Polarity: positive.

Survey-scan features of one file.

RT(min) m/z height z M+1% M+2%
15.57 567.571 3.5e1 - - -
15.57 645.614 3.0e1 - - -
15.57 511.515 2.6e1 - - -
15.57 661.662 2.1e1 - - -
15.57 639.676 1.8e1 - - -
15.57 443.341 1.5e1 - - -
15.57 113.962 1.2e1 - - -
15.58 686.659 3.1e1 - - -
15.58 627.572 1.9e1 - - -
15.58 682.629 1.9e1 - - -
15.58 577.562 3.9e1 - - -
15.58 494.477 3.1e1 - - -
15.58 138.985 2.3e1 - - -
15.58 525.523 2.1e1 - - -
15.58 504.461 1.7e1 - - -
15.58 708.759 1.3e1 - - -
15.58 497.506 1.2e1 - - -
15.58 105.958 1.0e1 - - -
15.59 591.567 3.4e1 - - -
15.59 539.534 3.2e1 - - -
15.59 182.191 2.6e1 - - -
15.59 513.529 2.3e1 - - -
15.59 712.693 1.9e1 - - -
15.59 167.985 1.6e1 - - -
15.60 646.641 4.6e1 - - -
15.60 186.985 4.5e1 - - -
15.60 586.541 3.0e1 - - -
15.60 506.482 2.7e1 - - -
15.60 535.508 2.7e1 - - -
15.60 702.532 1.1e1 - - -
15.61 572.519 4.4e1 - - -
15.61 692.705 3.0e1 - - -
15.61 542.564 3.0e1 - - -
15.61 631.610 2.3e1 - - -
15.61 716.216 1.6e1 - - -
15.62 496.494 4.1e1 - - -
15.62 101.009 2.4e1 - - -
15.62 110.019 1.7e1 - - -
15.62 687.647 1.4e1 - - -
15.63 618.611 5.4e1 - - -
15.63 102.093 1.6e1 - - -
15.64 662.673 5.3e1 - - -
15.64 546.507 3.6e1 - - -
15.64 609.611 3.6e1 - - -
15.64 690.703 3.3e1 - - -
15.64 625.660 2.9e1 - - -
15.64 102.130 1.7e1 - - -
15.64 113.967 1.1e1 - - -
15.64 760.759 8.1e0 - - -
15.64 678.696 3.1e1 - - -
15.64 525.530 2.8e1 - - -
15.64 103.958 1.9e1 - - -
15.64 682.632 1.8e1 - - -
15.64 137.968 1.2e1 - - -
15.65 522.510 5.1e1 - - -
15.65 327.254 1.1e1 - - -
15.66 596.623 4.9e1 - - -
15.66 498.503 3.8e1 - - -
15.66 284.916 3.3e1 - - -
15.66 509.494 2.4e1 - - -
15.66 500.542 1.6e1 - - -
15.66 687.662 1.4e1 - - -
15.67 145.961 3.9e1 - - -
15.67 165.994 3.5e1 - - -
15.67 670.639 2.5e1 - - -
15.67 692.723 2.5e1 - - -
15.67 615.578 2.3e1 - - -
15.67 336.316 1.2e1 - - -
15.67 105.960 1.2e1 - - -
15.68 588.558 5.1e1 - - -
15.68 548.525 5.0e1 - - -
15.68 676.673 3.9e1 - - -
15.68 563.544 3.6e1 - - -
15.68 186.981 3.5e1 - - -
15.68 600.564 3.4e1 - - -
15.68 484.407 3.4e1 - - -
15.68 686.670 3.2e1 - - -
15.68 583.608 2.8e1 - - -
15.68 663.671 2.8e1 - - -
15.68 482.480 2.6e1 - - -
15.68 256.921 1.4e1 - - -
15.69 407.334 6.3e1 - - -
15.69 560.531 4.7e1 - - -
15.69 565.559 4.6e1 - - -
15.69 607.610 3.8e1 - - -
15.69 429.418 3.6e1 - - -
15.69 659.634 2.5e1 - - -
15.69 611.637 2.5e1 - - -
15.69 100.961 2.0e1 - - -
15.69 683.640 1.7e1 - - -
15.69 618.600 5.2e1 - - -
15.69 609.632 4.5e1 - - -
15.69 588.568 4.2e1 - - -
15.69 429.396 3.4e1 - - -
15.69 672.652 2.8e1 - - -
15.69 443.339 1.7e1 - - -
15.70 648.655 5.1e1 - - -
15.70 692.696 3.7e1 1 54 -
15.70 223.994 3.3e1 - - -
15.70 665.683 2.8e1 - - -
15.70 558.497 2.3e1 - - -
15.70 102.134 1.3e1 - - -
15.71 562.539 6.3e1 - - -
15.71 540.553 5.3e1 1 47 -
15.71 510.497 4.4e1 - - -
15.71 614.560 3.8e1 - - -
15.71 506.472 2.5e1 - - -
15.71 680.711 2.4e1 - - -
15.71 573.528 1.9e1 - - -
15.71 529.422 1.6e1 - - -
15.72 555.584 3.1e1 - - -
15.72 617.592 2.9e1 - - -
15.72 142.992 2.9e1 - - -
15.72 483.477 1.6e1 - - -
15.72 456.462 1.4e1 - - -
15.73 674.662 4.2e1 - - -
15.73 605.580 3.8e1 - - -
15.73 841.538 2.8e1 - - -
15.73 138.978 2.8e1 - - -
15.73 583.595 2.6e1 - - -
15.73 528.548 2.5e1 - - -
15.73 746.743 1.5e1 - - -
15.73 102.087 1.5e1 - - -
15.73 113.963 9.7e0 - - -
15.74 651.675 4.4e1 - - -
15.74 621.620 4.1e1 - - -
15.74 601.562 3.0e1 - - -
15.74 453.791 2.1e1 - - -
15.74 102.128 1.9e1 - - -
15.74 682.657 1.9e1 - - -
15.75 526.538 5.4e1 - - -
15.75 630.603 4.7e1 - - -
15.75 145.959 3.9e1 - - -
15.75 698.653 2.8e1 - - -
15.75 653.676 2.5e1 - - -
15.75 615.566 2.5e1 - - -
15.75 581.587 4.5e1 - - -
15.75 591.572 4.2e1 - - -
15.75 549.531 4.1e1 - - -
15.75 647.631 3.8e1 - - -
15.75 603.571 3.7e1 - - -
15.75 532.497 3.7e1 - - -
15.75 612.626 3.4e1 - - -
15.75 583.603 3.2e1 - - -
15.75 539.535 3.0e1 - - -
15.75 165.994 2.4e1 - - -
15.75 500.512 1.7e1 - - -
15.76 610.632 5.8e1 - - -
15.76 103.957 2.3e1 - - -
15.76 511.503 2.2e1 - - -
15.76 286.907 1.6e1 - - -
15.76 928.247 1.6e1 - - -
15.77 574.536 6.0e1 - - -
15.77 560.523 5.4e1 - - -
15.77 146.985 3.7e1 - - -
15.77 551.542 3.6e1 - - -
15.77 535.506 2.6e1 - - -
15.77 357.269 2.4e1 - - -
15.77 170.103 1.2e1 - - -
15.77 114.014 1.2e1 - - -
15.78 524.523 5.9e1 - - -
15.78 284.918 3.4e1 - - -
15.78 655.593 3.2e1 - - -
15.78 716.711 2.3e1 - - -
15.78 142.996 2.1e1 - - -
15.78 612.659 2.0e1 - - -
15.79 660.653 4.9e1 - - -
15.79 496.483 4.4e1 - - -
15.79 182.964 4.0e1 - - -
15.79 520.496 3.7e1 - - -
15.79 555.569 3.4e1 - - -
15.79 223.990 3.2e1 - - -
15.79 684.652 3.0e1 - - -
15.79 103.961 1.5e1 - - -
15.80 648.647 5.4e1 - - -
15.80 607.596 4.8e1 - - -
15.80 645.627 3.3e1 - - -
15.80 558.508 2.5e1 - - -
15.80 540.559 6.1e1 - - -
15.80 186.983 3.7e1 - - -
15.80 645.613 3.3e1 - - -
15.80 559.507 1.9e1 - - -
15.80 641.577 1.9e1 - - -
15.80 740.708 1.8e1 - - -
15.80 114.018 1.7e1 - - -
15.80 486.496 1.4e1 - - -
15.80 105.957 1.1e1 - - -
15.81 596.619 6.1e1 1 49 45
15.81 522.513 5.0e1 - - -
15.81 675.665 2.4e1 - - -
15.81 543.477 1.4e1 - - -
15.82 630.598 5.3e1 - - -
15.82 575.541 3.0e1 - - -
15.82 506.477 2.7e1 - - -
15.82 515.556 9.1e0 - - -
15.83 512.532 3.5e1 - - -
15.83 407.343 3.0e1 - - -
15.83 547.505 3.0e1 - - -
15.83 182.197 2.9e1 - - -
15.83 694.722 2.7e1 - - -
15.83 700.682 2.3e1 - - -
15.83 585.518 2.1e1 - - -
15.83 736.718 1.5e1 - - -
15.84 141.988 4.8e1 - - -
15.84 688.680 3.7e1 - - -
15.84 690.703 3.3e1 - - -
15.84 670.630 3.1e1 - - -
15.84 657.625 3.0e1 - - -
15.84 182.193 2.7e1 - - -
15.84 716.714 2.7e1 - - -
15.84 639.669 2.6e1 - - -
15.84 470.484 2.4e1 - - -
15.84 927.257 2.1e1 - - -
15.84 102.129 2.1e1 - - -
15.85 510.511 5.3e1 - - -
15.85 658.633 4.6e1 - - -
15.85 619.595 4.4e1 - - -
15.85 640.636 4.2e1 - - -
15.85 661.669 2.9e1 - - -
15.85 466.435 1.9e1 - - -
15.85 495.483 1.1e1 - - -
15.86 617.593 3.5e1 - - -
15.86 698.666 2.8e1 - - -
15.86 147.938 1.1e1 - - -
15.86 178.996 1.0e1 - - -
15.86 548.525 5.9e1 - - -
15.86 591.567 4.9e1 - - -
15.86 567.575 4.9e1 - - -
15.86 182.969 4.4e1 - - -
15.86 673.651 2.2e1 - - -
15.86 730.730 2.1e1 - - -
15.86 747.587 1.2e1 - - -
15.86 244.895 1.2e1 - - -
15.86 752.698 9.1e0 - - -
15.87 223.994 2.7e1 - - -
15.87 573.524 2.5e1 - - -
15.87 643.604 2.4e1 - - -
15.87 584.649 1.4e1 - - -
15.87 170.099 1.3e1 - - -
15.88 565.551 5.5e1 - - -
15.88 141.983 5.2e1 - - -
15.88 534.505 4.4e1 - - -
15.88 512.532 3.5e1 - - -
15.88 663.477 2.2e1 - - -
15.88 726.688 1.9e1 - - -
15.88 517.455 1.3e1 - - -
15.88 301.150 1.1e1 - - -
15.89 553.559 5.5e1 - - -
15.89 628.594 4.3e1 - - -
15.89 485.494 1.1e1 - - -
15.90 607.607 5.0e1 - - -
15.90 605.593 4.5e1 - - -
15.90 583.612 3.5e1 - - -
15.90 569.589 3.2e1 - - -
15.90 464.405 2.2e1 - - -
15.90 149.028 1.2e1 - - -
15.91 602.576 5.9e1 - - -
15.91 589.560 3.7e1 - - -
15.91 635.648 3.6e1 - - -
15.91 245.886 3.1e1 - - -
15.91 670.651 2.9e1 - - -
15.91 484.502 2.1e1 - - -
15.91 928.265 1.3e1 - - -
15.91 616.580 5.5e1 - - -
15.91 619.608 4.4e1 - - -
15.91 633.612 4.1e1 - - -
15.91 112.522 3.2e1 - - -
15.91 542.577 2.1e1 - - -
15.91 138.981 1.6e1 - - -
15.91 102.092 1.6e1 - - -
15.91 746.764 1.5e1 - - -
15.91 625.534 1.4e1 - - -
15.92 646.630 6.3e1 - - -
15.92 579.572 5.4e1 - - -
15.92 635.635 5.0e1 - - -
15.92 624.655 4.4e1 - - -
15.92 603.572 4.0e1 - - -
15.92 631.604 3.9e1 - - -
15.92 182.191 2.6e1 - - -
15.92 535.509 2.5e1 - - -
15.92 528.546 2.3e1 - - -
15.92 371.300 1.8e1 - - -
15.92 713.679 1.5e1 - - -
15.93 524.533 5.0e1 - - -
15.93 551.546 4.7e1 - - -
15.93 526.544 4.5e1 - - -
15.93 642.611 3.9e1 - - -
15.93 668.646 3.7e1 - - -
15.93 539.543 3.4e1 - - -
15.93 186.987 2.6e1 - - -
15.93 706.716 2.4e1 - - -
15.93 530.486 2.0e1 - - -
15.93 533.489 1.9e1 - - -
15.94 591.576 5.0e1 - - -
15.94 609.620 4.2e1 - - -
15.94 692.703 4.1e1 - - -
15.94 675.656 2.9e1 - - -
15.96 567.580 5.1e1 - - -
15.96 615.562 3.2e1 - - -
15.96 704.706 3.1e1 - - -
15.96 145.959 2.8e1 - - -
15.96 659.641 2.7e1 - - -
15.96 685.638 2.1e1 - - -
15.96 699.657 2.0e1 - - -
15.96 142.990 1.6e1 - - -
15.96 529.454 1.4e1 - - -
15.96 742.750 1.2e1 - - -
15.97 595.597 5.0e1 - - -
15.97 572.520 3.8e1 - - -
15.97 587.548 2.8e1 - - -
15.97 715.199 2.6e1 - - -
15.97 223.990 2.5e1 - - -
15.97 497.485 1.9e1 - - -
15.97 795.532 1.0e1 - - -
15.97 124.086 7.3e0 - - -
15.97 624.644 5.8e1 - - -
15.97 664.671 5.5e1 - - -
15.97 645.605 3.8e1 - - -
15.97 452.412 1.6e1 - - -
15.97 415.310 1.4e1 - - -
15.98 520.486 3.6e1 - - -
15.98 549.528 3.5e1 - - -
15.98 737.671 1.4e1 - - -
15.99 540.553 6.3e1 - - -
15.99 595.607 4.6e1 - - -
15.99 617.588 4.2e1 - - -
15.99 702.682 3.7e1 - - -
15.99 718.723 3.1e1 - - -
15.99 623.644 3.1e1 - - -
15.99 559.508 1.5e1 - - -
16.00 660.647 5.9e1 1 53 -
16.00 589.548 3.8e1 - - -
16.00 413.267 2.0e1 - - -
16.00 102.128 1.6e1 - - -
16.00 758.749 1.1e1 - - -
16.01 406.333 5.6e1 - - -
16.01 630.608 5.3e1 - - -
16.01 581.589 5.0e1 - - -
16.01 577.557 4.4e1 - - -
16.01 482.468 3.4e1 - - -
16.01 561.526 3.2e1 - - -
16.01 546.522 3.0e1 - - -
16.01 506.481 2.2e1 - - -
16.02 616.585 6.0e1 - - -
16.02 567.567 5.7e1 - - -
16.02 609.610 4.9e1 - - -
16.02 574.532 4.7e1 - - -
16.02 569.573 3.9e1 - - -
16.02 583.612 2.8e1 - - -
16.02 665.687 2.7e1 - - -
16.02 245.883 2.5e1 - - -
16.02 728.719 2.4e1 - - -
16.02 217.109 2.2e1 - - -
16.02 637.649 4.5e1 - - -
16.02 575.536 3.4e1 - - -
16.02 136.026 2.5e1 - - -
16.02 466.424 1.7e1 - - -
16.02 528.421 1.6e1 - - -
16.03 555.577 4.6e1 - - -
16.03 674.658 3.9e1 - - -
16.03 686.650 3.7e1 - - -
16.03 670.625 3.5e1 - - -
16.03 629.589 3.1e1 - - -
16.03 384.351 2.7e1 - - -
16.04 602.567 6.1e1 - - -
16.04 605.593 4.7e1 - - -
16.04 526.533 4.3e1 - - -
16.04 671.625 2.5e1 - - -
16.04 284.918 2.1e1 - - -
16.04 138.981 9.1e0 - - -
16.05 633.624 4.3e1 - - -
16.05 546.506 4.1e1 - - -
16.05 541.567 2.7e1 - - -
16.05 523.505 2.6e1 - - -
16.06 688.676 4.1e1 - - -
16.06 642.606 3.9e1 - - -
16.06 508.488 3.5e1 - - -
16.06 625.665 2.8e1 - - -
16.06 486.399 8.1e0 - - -
16.07 593.585 5.7e1 - - -
16.07 603.573 3.7e1 - - -
16.07 643.603 3.5e1 - - -
16.07 146.982 3.5e1 - - -
16.07 587.537 3.3e1 - - -
16.07 601.554 3.1e1 - - -
16.07 677.669 3.0e1 - - -
16.07 718.726 2.7e1 - - -
16.07 525.516 2.5e1 - - -
16.08 715.207 1.8e1 - - -
16.08 105.956 1.7e1 - - -
16.08 142.991 1.7e1 - - -
16.08 630.599 5.7e1 - - -
16.08 664.665 5.6e1 - - -
16.08 141.984 3.6e1 - - -
16.08 655.595 2.6e1 - - -
16.08 429.321 2.3e1 - - -
16.08 481.456 1.9e1 - - -
16.08 571.503 1.8e1 - - -
16.08 928.258 1.5e1 - - -
16.09 579.578 5.4e1 - - -
